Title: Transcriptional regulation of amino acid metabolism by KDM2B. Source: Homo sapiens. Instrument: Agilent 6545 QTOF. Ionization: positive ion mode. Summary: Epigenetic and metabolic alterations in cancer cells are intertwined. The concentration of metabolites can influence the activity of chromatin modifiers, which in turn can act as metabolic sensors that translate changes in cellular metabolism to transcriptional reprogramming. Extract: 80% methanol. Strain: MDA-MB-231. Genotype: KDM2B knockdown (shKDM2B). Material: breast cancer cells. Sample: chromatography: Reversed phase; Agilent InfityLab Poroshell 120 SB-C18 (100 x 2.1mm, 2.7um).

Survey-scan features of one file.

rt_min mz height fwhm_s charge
7.81 1135.088 4.1e5 7 -
7.81 876.895 3.7e5 3 2
7.81 954.491 2.9e5 6 -
7.81 1188.607 2.5e5 7 2
7.81 576.564 2.2e5 4 -
7.81 768.084 1.8e5 4 3
7.81 1188.859 1.8e5 8 -
7.81 378.358 1.8e5 11 2
7.81 596.809 1.8e5 6 -
7.81 759.063 1.8e5 6 3
7.81 1134.338 1.8e5 8 -
7.81 671.340 1.7e5 4 -
7.81 595.434 1.7e5 6 -
7.81 569.926 1.7e5 7 -
7.81 428.204 1.6e5 4 -
7.82 792.741 7.5e5 6 -
7.82 594.808 4.7e5 8 -
7.82 333.684 4.3e5 4 2
7.82 679.495 4.3e5 5 -
7.82 680.066 4.0e5 6 -
7.82 594.684 3.9e5 6 2
7.82 795.244 3.5e5 6 -
7.82 795.411 2.8e5 8 -
7.82 596.684 2.3e5 10 -
7.82 155.106 1.9e5 108 -
7.82 569.675 1.8e5 8 -
7.83 679.638 5.4e5 8 -
7.83 954.089 4.4e5 8 -
7.83 681.782 3.1e5 3 -
7.83 357.087 3.0e5 4 -
7.83 584.260 2.4e5 4 3
7.83 792.410 2.4e5 6 -
7.83 600.371 2.3e5 3 -
7.83 252.909 2.0e5 14 -
7.83 590.265 1.9e5 4 3
7.83 954.691 1.8e5 8 -
7.83 793.575 1.6e5 6 -
7.84 954.291 3.8e5 7 -
7.84 681.924 2.3e5 7 -
7.84 596.935 2.1e5 7 -
